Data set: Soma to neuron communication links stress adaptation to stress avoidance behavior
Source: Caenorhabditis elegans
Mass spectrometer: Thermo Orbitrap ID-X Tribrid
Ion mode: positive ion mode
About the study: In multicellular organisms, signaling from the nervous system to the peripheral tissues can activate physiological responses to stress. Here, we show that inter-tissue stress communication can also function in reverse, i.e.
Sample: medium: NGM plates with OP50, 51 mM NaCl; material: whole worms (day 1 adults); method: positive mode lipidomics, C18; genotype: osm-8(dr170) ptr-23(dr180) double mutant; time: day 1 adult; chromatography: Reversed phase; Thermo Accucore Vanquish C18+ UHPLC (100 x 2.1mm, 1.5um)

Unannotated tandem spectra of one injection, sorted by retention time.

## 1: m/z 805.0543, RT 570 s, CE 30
strong (>30%): 184.0732
medium (5-30%): 86.0963
weak (<5%): 104.1066 124.9992 146.9813 621.4708

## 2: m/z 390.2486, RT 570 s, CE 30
strong (>30%): 149.0233
medium (5-30%): 73.9125 106.1340 126.0227 132.0138 169.0865 286.2184 296.7781 300.6701 330.2682

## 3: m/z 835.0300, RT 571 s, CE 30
strong (>30%): 184.0732 524.3161
medium (5-30%): 124.9996 185.0771 186.0765 504.3447 525.3229
weak (<5%): 178.7811 602.7221

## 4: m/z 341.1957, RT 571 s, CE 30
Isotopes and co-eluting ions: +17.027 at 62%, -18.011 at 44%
strong (>30%): 113.7767 142.4329 189.6189

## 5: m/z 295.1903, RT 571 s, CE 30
strong (>30%): 51.8989 57.7474 74.0175 290.8531

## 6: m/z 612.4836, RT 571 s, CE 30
strong (>30%): 76.2631 85.3778 148.3215 281.6219 362.2812

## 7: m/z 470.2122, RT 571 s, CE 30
strong (>30%): 57.4818 58.1034 61.0904 97.1381 107.8174 263.2442 294.6181 448.8728

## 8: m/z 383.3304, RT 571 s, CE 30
strong (>30%): 383.3324
medium (5-30%): 50.5301 87.2424 109.7758 138.8650 187.6668 230.2858 288.3672

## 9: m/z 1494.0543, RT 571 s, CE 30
strong (>30%): 184.0732
medium (5-30%): 197.8467 210.2218 214.9224 785.1530 1099.1516 1199.3983

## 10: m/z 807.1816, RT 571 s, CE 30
strong (>30%): 184.0733
weak (<5%): 86.0963 124.9996 185.0764

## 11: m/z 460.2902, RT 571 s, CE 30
strong (>30%): 63.5274 90.0943 94.1103 277.5232

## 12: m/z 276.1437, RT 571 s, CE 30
strong (>30%): 56.2659 64.5087 130.6326 130.6450 174.4706

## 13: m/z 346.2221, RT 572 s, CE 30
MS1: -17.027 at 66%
strong (>30%): 167.3855 217.9310

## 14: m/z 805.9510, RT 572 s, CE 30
strong (>30%): 184.0733
weak (<5%): 86.0963 124.9996

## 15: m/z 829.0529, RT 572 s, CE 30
strong (>30%): 146.9816 645.4851 646.4887
medium (5-30%): 339.2895 623.5028 769.4774 770.4796
weak (<5%): 95.0854 487.2218 624.5062

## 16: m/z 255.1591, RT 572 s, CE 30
strong (>30%): 54.2696 61.6686 64.3599 78.3991

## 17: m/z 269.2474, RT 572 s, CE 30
strong (>30%): 52.8824 53.8318 89.0978 182.8568

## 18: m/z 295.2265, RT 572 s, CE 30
strong (>30%): 56.0697 120.4960 149.1005

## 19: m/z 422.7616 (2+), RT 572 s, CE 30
strong (>30%): 341.1773 504.3449
medium (5-30%): 164.9964 177.3067 289.4559 567.6064 788.5906

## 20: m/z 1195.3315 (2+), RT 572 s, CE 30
strong (>30%): 184.0732
medium (5-30%): 165.9591 167.2300 174.8943 192.7157 258.2377 551.2353 793.2389

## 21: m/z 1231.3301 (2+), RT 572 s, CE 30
strong (>30%): 645.4865 769.4704 828.5504
medium (5-30%): 420.4005 646.4937 770.4799 829.5599 915.2555 1683.3374 2399.4683

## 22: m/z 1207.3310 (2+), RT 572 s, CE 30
strong (>30%): 184.0736
medium (5-30%): 165.9257 243.3229 291.5621 558.1877 627.7971 645.4811 797.5781

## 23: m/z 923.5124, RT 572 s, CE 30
strong (>30%): 184.0731
medium (5-30%): 184.0524 300.0150 301.0131 524.3149 806.5610
weak (<5%): 101.0911 207.7543 504.3485

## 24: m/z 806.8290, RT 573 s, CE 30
strong (>30%): 184.0734
weak (<5%): 86.0962 124.9996 185.0765

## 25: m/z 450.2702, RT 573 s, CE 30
strong (>30%): 62.9982 112.1473 118.9994 389.7966

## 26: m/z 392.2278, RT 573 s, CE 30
strong (>30%): 149.0228 150.0270
medium (5-30%): 71.0855 139.1368

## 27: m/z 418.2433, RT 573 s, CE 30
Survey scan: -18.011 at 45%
strong (>30%): 56.5756 58.9033 60.5574 76.3716 86.2012 103.8973

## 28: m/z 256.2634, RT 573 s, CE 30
strong (>30%): 256.2635
medium (5-30%): 90.3905 97.2980 133.2968

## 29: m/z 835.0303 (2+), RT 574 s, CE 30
strong (>30%): 184.0735 185.0772 504.3459 524.3174
medium (5-30%): 161.0972 505.3485 525.3182 623.5081 730.9955 860.5842

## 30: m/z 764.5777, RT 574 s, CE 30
strong (>30%): 184.0722 249.0938 508.4240 586.4522 658.0776

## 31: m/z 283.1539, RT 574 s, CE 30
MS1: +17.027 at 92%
strong (>30%): 55.9066 62.7106 116.3195 164.4245 168.3376

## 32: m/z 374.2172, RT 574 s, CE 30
strong (>30%): 52.8191 54.8443 61.4610 159.9207 207.6230 347.7370

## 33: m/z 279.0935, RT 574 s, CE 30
strong (>30%): 149.0233
medium (5-30%): 82.0336 129.1141 248.9910 279.0913

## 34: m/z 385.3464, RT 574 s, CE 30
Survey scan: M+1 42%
strong (>30%): 97.0649 235.8588 367.3317 385.3425

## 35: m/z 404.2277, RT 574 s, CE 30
strong (>30%): 177.0464 202.9575 317.0082 392.1696

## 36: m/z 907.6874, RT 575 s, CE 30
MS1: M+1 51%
strong (>30%): 111.1086 163.1954 184.0736 417.1728 658.3984 682.2087 744.1819 859.5656
medium (5-30%): 128.9070 423.9423

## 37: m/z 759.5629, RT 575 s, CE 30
strong (>30%): 184.0732
medium (5-30%): 185.0769 186.0776 570.5465
weak (<5%): 187.0802 415.9987

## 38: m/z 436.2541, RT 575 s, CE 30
strong (>30%): 78.1401 82.3680 112.4229 144.2432 151.8304 242.7012 242.8589

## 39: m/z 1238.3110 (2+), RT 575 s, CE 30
strong (>30%): 184.0728 504.3469 524.3118
medium (5-30%): 279.9853 311.3208 505.3421 525.3181 807.5753 1119.2030 1238.3118

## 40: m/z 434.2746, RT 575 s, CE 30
strong (>30%): 68.8589 113.0597 115.8009 187.5530 331.2139

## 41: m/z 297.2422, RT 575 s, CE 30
strong (>30%): 54.0399 65.0709 75.1013 90.1235 92.1185 114.9025 123.1162 162.9221 252.8545 294.3322

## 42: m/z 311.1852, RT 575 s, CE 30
strong (>30%): 67.0126 196.0561 198.9073 245.3003

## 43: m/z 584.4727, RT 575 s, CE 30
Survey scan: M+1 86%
strong (>30%): 84.8622 112.7954 114.8616 133.0860 217.5531 294.5617

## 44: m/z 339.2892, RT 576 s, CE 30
strong (>30%): 51.6894 51.8235 54.3408 59.6329 92.1444 147.4491 270.9402

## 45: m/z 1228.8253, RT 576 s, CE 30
strong (>30%): 184.0742 504.3465 524.3177
medium (5-30%): 691.0490

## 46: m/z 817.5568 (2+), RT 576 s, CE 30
strong (>30%): 184.0732
medium (5-30%): 524.3110 601.5219 634.4872 645.4864 646.4916 758.4841 769.4792 817.5571 828.5516

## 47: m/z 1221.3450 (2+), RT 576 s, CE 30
strong (>30%): 184.0734
medium (5-30%): 504.3459 524.3124 645.4879 646.4905 769.4821 770.4847 771.5018 828.5536 829.5533

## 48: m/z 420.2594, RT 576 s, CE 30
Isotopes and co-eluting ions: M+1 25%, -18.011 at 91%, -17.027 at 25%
strong (>30%): 53.8812 80.3294 96.7430 132.2457 268.0001 347.7136 354.9376

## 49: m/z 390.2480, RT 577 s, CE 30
strong (>30%): 149.0232
medium (5-30%): 150.2124 213.3753 245.7153 338.4605

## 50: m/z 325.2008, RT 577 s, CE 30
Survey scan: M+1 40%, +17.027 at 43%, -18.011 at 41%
strong (>30%): 52.8274 58.9066 63.2434 77.1276 118.3562 126.6364 219.1415

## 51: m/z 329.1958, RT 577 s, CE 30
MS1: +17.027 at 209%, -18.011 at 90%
strong (>30%): 77.2239 161.7869 166.6516 311.5869

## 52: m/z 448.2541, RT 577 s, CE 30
strong (>30%): 88.1118 99.0442 218.0307 326.8083 378.3191

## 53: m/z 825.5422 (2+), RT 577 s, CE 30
strong (>30%): 184.0732 504.3480 524.3102
medium (5-30%): 381.9258 717.3066 1126.7638 1157.4573

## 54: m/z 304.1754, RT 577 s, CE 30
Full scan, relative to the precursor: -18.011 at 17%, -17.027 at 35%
strong (>30%): 51.2911 101.8355 157.3363 217.4951 295.8566

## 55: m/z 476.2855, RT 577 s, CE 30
strong (>30%): 68.0691 71.9974 77.9697 135.7158

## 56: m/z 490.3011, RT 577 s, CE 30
strong (>30%): 88.1119 137.0967 266.2853 439.4990

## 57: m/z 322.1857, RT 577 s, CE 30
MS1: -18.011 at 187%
strong (>30%): 54.3474 84.2574 84.8048 318.0276

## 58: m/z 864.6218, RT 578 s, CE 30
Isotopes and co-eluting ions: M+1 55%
strong (>30%): 184.0732
medium (5-30%): 806.5739
weak (<5%): 125.0000 185.0770 807.5724

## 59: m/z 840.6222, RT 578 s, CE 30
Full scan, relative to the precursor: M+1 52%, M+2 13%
strong (>30%): 184.0732
medium (5-30%): 782.5676
weak (<5%): 123.0796 125.0005 185.0768 414.4384 497.5469 499.5693

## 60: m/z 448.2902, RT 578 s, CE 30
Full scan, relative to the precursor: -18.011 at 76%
strong (>30%): 56.6952 76.2164 78.2553 86.8806 153.4571 261.4797 298.8432

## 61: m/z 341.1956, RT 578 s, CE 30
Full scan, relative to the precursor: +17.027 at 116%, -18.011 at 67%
strong (>30%): 81.7312 86.2857 125.4797

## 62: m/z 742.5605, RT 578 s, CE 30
strong (>30%): 184.0724 570.5477 573.4919
medium (5-30%): 133.1402 174.1797 571.5457 637.2480 678.5091

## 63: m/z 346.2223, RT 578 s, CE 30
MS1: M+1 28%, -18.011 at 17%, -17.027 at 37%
strong (>30%): 63.5560 74.8523 78.3636 95.0854 112.4775 150.7110 264.8618

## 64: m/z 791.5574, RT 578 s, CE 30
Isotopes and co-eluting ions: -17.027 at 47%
strong (>30%): 184.0731
medium (5-30%): 86.0966 146.9821 454.8784 528.2774 556.1787 575.5025 608.4736

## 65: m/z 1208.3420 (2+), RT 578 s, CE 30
strong (>30%): 184.0727
medium (5-30%): 357.1139 621.4883 770.4785 829.5536

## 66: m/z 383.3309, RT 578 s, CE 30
strong (>30%): 65.2792 383.3303
medium (5-30%): 60.8023 232.9638 313.7672

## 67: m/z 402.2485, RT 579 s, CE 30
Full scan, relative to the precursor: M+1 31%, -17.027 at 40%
strong (>30%): 74.7776 76.3906 81.1609 121.2901

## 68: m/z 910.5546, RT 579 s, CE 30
strong (>30%): 109.8947 146.0249 146.9809 184.0741 284.1007 645.4856 769.4769 828.5450
medium (5-30%): 269.0869

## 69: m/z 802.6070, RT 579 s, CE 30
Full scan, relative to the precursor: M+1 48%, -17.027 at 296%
strong (>30%): 184.0732
medium (5-30%): 86.0964 146.9824 184.0526 619.4724 744.5648
weak (<5%): 84.1019 342.7527

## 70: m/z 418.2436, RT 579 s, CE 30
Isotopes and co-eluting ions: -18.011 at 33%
strong (>30%): 54.7002 56.4578 77.5793 89.3910 97.3526 193.2548

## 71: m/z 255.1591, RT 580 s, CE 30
strong (>30%): 117.2674 226.5243

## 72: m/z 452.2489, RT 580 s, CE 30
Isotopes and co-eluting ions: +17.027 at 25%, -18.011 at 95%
strong (>30%): 65.0695 91.9522 102.1215 393.8571

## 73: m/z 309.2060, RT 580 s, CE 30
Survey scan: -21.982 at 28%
strong (>30%): 51.7158 57.1172 71.6415 161.3206 194.5290 252.0741

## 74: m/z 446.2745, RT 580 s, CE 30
strong (>30%): 88.1121 115.1294 184.8196 251.0140 376.8970

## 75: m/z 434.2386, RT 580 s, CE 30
strong (>30%): 94.7299 100.9424 101.9307 106.2867 406.7287

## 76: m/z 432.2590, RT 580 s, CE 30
strong (>30%): 88.1120 98.0560 198.5355 241.3274 346.0404

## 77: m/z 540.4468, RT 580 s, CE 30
strong (>30%): 65.4241 65.4957 71.8670 74.8680 89.0596 106.6586 124.3822 133.0857 274.6032 281.2611

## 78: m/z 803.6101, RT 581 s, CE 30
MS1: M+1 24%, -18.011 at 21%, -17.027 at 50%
strong (>30%): 146.9816 184.0732 621.4851
medium (5-30%): 86.0963 185.0772 465.2378 599.5021 745.4668
weak (<5%): 125.0006 620.4771

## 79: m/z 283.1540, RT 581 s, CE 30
strong (>30%): 57.0310 145.1043 202.8065 235.2076

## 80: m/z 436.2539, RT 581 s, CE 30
strong (>30%): 140.3027 149.0239 189.2074

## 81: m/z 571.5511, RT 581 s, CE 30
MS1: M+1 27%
strong (>30%): 571.5506
medium (5-30%): 69.0699 71.0854 85.1011 89.0596 95.0849 109.1013 123.1165 135.1156 225.2215

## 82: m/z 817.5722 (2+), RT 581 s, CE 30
strong (>30%): 634.4887 758.4809
medium (5-30%): 184.0739 490.2392 601.5199 611.5043 612.5065 633.4851 757.4775 759.4898

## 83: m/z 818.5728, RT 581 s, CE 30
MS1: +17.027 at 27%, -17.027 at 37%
strong (>30%): 146.9815 184.0731 635.4937
medium (5-30%): 86.0965 545.2189 602.5201 634.4892 649.5122 758.4924 759.4860

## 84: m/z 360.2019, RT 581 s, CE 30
strong (>30%): 69.9506 79.9845 91.9719 272.2607 351.7802

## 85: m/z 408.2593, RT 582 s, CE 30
strong (>30%): 187.9406 222.9280 273.1233 290.1503

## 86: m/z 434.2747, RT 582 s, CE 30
strong (>30%): 121.0338 430.8182

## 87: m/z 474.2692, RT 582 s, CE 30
strong (>30%): 56.4945 76.8222 89.3152 100.9801 101.3687 446.5170

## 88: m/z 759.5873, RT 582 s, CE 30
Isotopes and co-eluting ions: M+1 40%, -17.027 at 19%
strong (>30%): 570.5469
medium (5-30%): 184.0731 185.0767 571.5504
weak (<5%): 95.0854 109.1007 186.0775 225.2209 272.2965 346.3330

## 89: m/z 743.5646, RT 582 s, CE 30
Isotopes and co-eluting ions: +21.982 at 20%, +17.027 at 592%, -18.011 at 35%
strong (>30%): 184.0733
weak (<5%): 86.0962 124.9996

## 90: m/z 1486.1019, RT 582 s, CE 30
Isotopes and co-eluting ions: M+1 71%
strong (>30%): 184.0732
medium (5-30%): 744.5547
weak (<5%): 185.0771 571.5540 1132.8044

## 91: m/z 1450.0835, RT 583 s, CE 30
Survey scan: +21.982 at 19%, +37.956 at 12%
strong (>30%): 184.0731
medium (5-30%): 706.5370 744.5593
weak (<5%): 185.0764 198.0902 298.9307 372.7874 439.8649 737.4883

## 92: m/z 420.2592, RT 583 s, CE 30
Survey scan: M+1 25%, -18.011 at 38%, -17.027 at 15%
strong (>30%): 77.1440 341.8415

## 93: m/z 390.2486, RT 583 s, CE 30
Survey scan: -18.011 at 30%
strong (>30%): 149.0230
medium (5-30%): 53.6788 60.4489 73.6601 99.0443

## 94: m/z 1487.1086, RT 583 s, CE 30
strong (>30%): 184.0732
medium (5-30%): 744.5541
weak (<5%): 184.0431 185.0767 198.0891 1051.4589

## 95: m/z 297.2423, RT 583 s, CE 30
strong (>30%): 58.9705 70.1427 72.2532 95.0856 179.3628 233.3517 286.6529

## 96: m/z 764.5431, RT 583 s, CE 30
strong (>30%): 184.0731 195.0026 623.5010
medium (5-30%): 195.0237 429.9131 438.7038

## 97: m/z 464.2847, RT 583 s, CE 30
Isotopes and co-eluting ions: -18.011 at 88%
strong (>30%): 52.7217 55.5502 67.7946 78.5279 110.1456 204.2656 218.2779 270.2147 344.4494

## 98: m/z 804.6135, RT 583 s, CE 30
strong (>30%): 146.9816 184.0732 621.4851 745.4781
medium (5-30%): 86.0962 599.5028 622.4913 746.4907
weak (<5%): 465.2406 600.5091

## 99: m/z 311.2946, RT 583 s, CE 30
strong (>30%): 60.9571 202.1340 224.7647 287.7483

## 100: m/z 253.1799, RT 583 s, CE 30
strong (>30%): 72.4046 86.8152 123.0804 177.7215

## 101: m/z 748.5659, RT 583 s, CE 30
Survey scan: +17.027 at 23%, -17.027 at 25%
strong (>30%): 184.0732 185.0764 186.0776
medium (5-30%): 187.0818 257.8497
weak (<5%): 558.8925

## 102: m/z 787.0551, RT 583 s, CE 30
strong (>30%): 184.0735 185.0761 186.0777 570.5457
medium (5-30%): 85.1178 146.9819 187.0813 283.7054 494.5910 571.5504

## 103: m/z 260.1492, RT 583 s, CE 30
strong (>30%): 52.9439 60.7132 68.0229 102.4339 156.5826

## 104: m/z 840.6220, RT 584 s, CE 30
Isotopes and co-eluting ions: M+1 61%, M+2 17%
strong (>30%): 184.0731
medium (5-30%): 782.5683
weak (<5%): 124.9997 308.9791 460.3340 673.9714 700.4342

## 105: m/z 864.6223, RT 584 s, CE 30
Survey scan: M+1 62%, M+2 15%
strong (>30%): 184.0731
weak (<5%): 480.1048 694.5838 806.5656

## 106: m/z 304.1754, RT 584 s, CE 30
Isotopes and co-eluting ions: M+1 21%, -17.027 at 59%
strong (>30%): 51.0765 52.0541 92.9356 185.7457

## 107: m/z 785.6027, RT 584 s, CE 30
strong (>30%): 184.0732 185.0767
medium (5-30%): 186.0778
weak (<5%): 86.0963 124.9996 146.9820 187.0811 570.5482

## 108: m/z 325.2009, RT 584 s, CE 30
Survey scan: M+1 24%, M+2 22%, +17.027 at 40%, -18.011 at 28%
strong (>30%): 70.9069 81.7431 154.0489

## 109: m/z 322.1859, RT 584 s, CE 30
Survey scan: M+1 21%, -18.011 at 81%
strong (>30%): 64.9005 89.7024 99.8451 216.9135 302.1004

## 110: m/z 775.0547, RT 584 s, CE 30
strong (>30%): 184.0727
medium (5-30%): 89.6921 110.4432 137.3685 165.4028 557.1391 759.2426

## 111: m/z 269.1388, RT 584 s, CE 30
strong (>30%): 70.8144 81.6219 121.1005 232.4227

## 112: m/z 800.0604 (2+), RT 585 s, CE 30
strong (>30%): 184.0728
medium (5-30%): 186.0784 601.5225 1209.5443

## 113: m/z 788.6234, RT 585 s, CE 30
strong (>30%): 184.0741 315.6626 552.3053 558.1378 570.5496 571.5521

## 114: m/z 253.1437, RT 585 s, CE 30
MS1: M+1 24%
strong (>30%): 50.6006 51.5749 68.4627 76.9813 124.3526 161.4487 228.3091

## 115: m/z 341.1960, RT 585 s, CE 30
strong (>30%): 87.5738 92.2801 142.7995 209.6264 215.0899 276.2766 297.9909

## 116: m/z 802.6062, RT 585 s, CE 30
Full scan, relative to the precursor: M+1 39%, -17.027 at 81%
strong (>30%): 184.0731
medium (5-30%): 744.5573
weak (<5%): 86.0966 104.1076 316.2514 392.2958

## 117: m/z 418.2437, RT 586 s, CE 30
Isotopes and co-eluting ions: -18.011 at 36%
strong (>30%): 72.5223 88.1118 142.7565 170.8619 176.0798

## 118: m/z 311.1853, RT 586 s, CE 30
strong (>30%): 109.1105 130.0678
